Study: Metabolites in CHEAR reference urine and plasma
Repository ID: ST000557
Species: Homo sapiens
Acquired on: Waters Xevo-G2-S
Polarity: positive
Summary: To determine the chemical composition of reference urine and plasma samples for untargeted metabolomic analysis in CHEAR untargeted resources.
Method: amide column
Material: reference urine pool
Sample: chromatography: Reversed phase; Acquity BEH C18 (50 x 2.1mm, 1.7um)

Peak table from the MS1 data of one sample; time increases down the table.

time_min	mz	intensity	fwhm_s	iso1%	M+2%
2.39	350.081	6.8e2	7	-	-
2.39	711.079	6.6e2	7	-	-
2.39	163.083	4.5e2	7	-	-
2.39	183.078	3.7e2	11	-	-
2.41	340.101	1.4e3	8	-	-
2.41	132.041	1.1e3	4	-	-
2.41	277.095	1.1e3	8	-	-
2.41	252.076	9.8e2	5	-	-
2.41	655.033	8.4e2	5	-	-
2.41	711.104	8.3e2	12	-	-
2.41	346.122	6.8e2	9	-	-
2.41	182.985	3.8e2	7	-	-
2.42	403.195	1.5e3	6	-	-
2.42	132.049	1.1e3	9	-	-
2.42	656.189	8.9e2	5	-	-
2.42	310.190	8.9e2	8	-	-
2.42	713.107	8.5e2	4	-	-
2.42	524.359	8.3e2	10	-	-
2.42	247.089	7.8e2	8	-	-
2.42	312.117	7.8e2	11	-	-
2.42	655.242	6.7e2	5	-	-
2.42	657.028	5.1e2	11	-	-
2.42	316.094	4.3e2	7	-	-
2.42	134.061	3.8e2	5	-	-
2.44	360.964	1.4e3	7	-	-
2.44	103.956	1.4e3	6	-	-
2.44	399.169	1.1e3	7	-	-
2.44	86.098	8.4e2	10	-	-
2.44	180.103	6.7e2	17	-	-
2.44	326.085	6.5e2	5	-	-
2.44	767.167	6.5e2	12	-	-
2.44	105.954	5.9e2	5	-	-
2.44	330.088	5.2e2	5	-	-
2.44	174.089	4.6e2	7	-	-
2.44	304.155	4.2e2	12	-	-
2.44	441.148	3.7e2	9	-	-
2.46	330.237	1.5e3	3	-	-
2.46	344.213	9.9e2	10	-	-
2.46	166.121	8.6e2	7	-	-
2.46	98.097	8.3e2	13	-	-
2.46	555.319	6.8e2	12	-	-
2.46	328.213	5.7e2	9	-	-
2.47	330.218	1.2e3	9	-	-
2.47	316.183	1.1e3	6	-	-
2.47	304.175	9.6e2	7	-	-
2.47	247.144	8.7e2	6	-	-
2.49	318.192	1.5e3	7	-	-
2.49	302.196	7.6e2	7	-	-
2.49	96.044	3.6e2	9	-	-
2.51	441.159	1.6e3	7	-	-
2.51	218.190	1.5e3	4	-	-
2.51	415.146	1.2e3	5	-	-
2.51	168.100	1.2e3	5	-	-
2.51	144.109	9.5e2	4	-	-
2.51	248.145	4.4e2	5	-	-
2.51	317.149	3.0e2	6	-	-
2.53	160.106	1.2e3	6	-	-
2.55	180.088	1.4e3	5	-	-
2.55	312.135	1.3e3	7	-	-
2.55	1107.936	2.3e2	5	-	-
2.58	168.114	1.1e3	5	-	-
2.58	202.117	7.6e2	7	-	-
2.63	306.886	4.3e2	6	-	-
2.65	170.034	5.3e2	5	-	-
2.66	176.014	8.3e2	5	-	-
2.68	858.219	1.2e3	5	-	-
2.68	782.280	1.2e3	6	-	-
2.68	780.295	1.1e3	3	-	-
2.68	860.223	9.5e2	6	-	-
2.68	482.549	6.0e2	5	-	-
2.68	1155.965	5.9e2	6	-	-
2.68	1016.096	3.2e2	6	-	-
2.70	264.757	1.3e3	8	-	-
2.70	782.303	1.1e3	6	-	-
2.70	708.335	1.0e3	5	-	-
2.70	1012.121	9.3e2	6	-	-
2.70	1161.944	8.6e2	7	-	-
2.70	1008.018	7.5e2	6	-	-
2.70	1157.921	5.7e2	5	-	-
2.70	706.377	5.6e2	6	-	-
2.70	1006.017	4.2e2	7	-	-
2.70	1151.995	2.8e2	4	-	-
2.70	989.103	2.6e2	5	-	-
2.72	1008.116	1.2e3	7	-	-
2.72	786.277	1.2e3	6	-	-
2.72	410.626	1.2e3	6	-	-
2.72	710.367	1.2e3	5	-	-
2.72	856.220	1.1e3	6	-	-
2.72	932.156	9.9e2	5	-	-
2.72	714.340	6.9e2	6	-	-
2.72	482.565	6.5e2	5	-	-
2.72	708.317	6.3e2	6	-	-
2.72	1153.950	6.3e2	5	-	-
2.72	1007.075	5.3e2	4	-	-
2.72	264.746	5.3e2	6	-	-
2.72	1012.036	5.1e2	6	-	-
2.72	1014.129	4.6e2	5	-	-
2.72	566.486	4.5e2	6	-	-
2.72	860.166	3.8e2	5	-	-
2.72	996.616	3.3e2	4	-	-
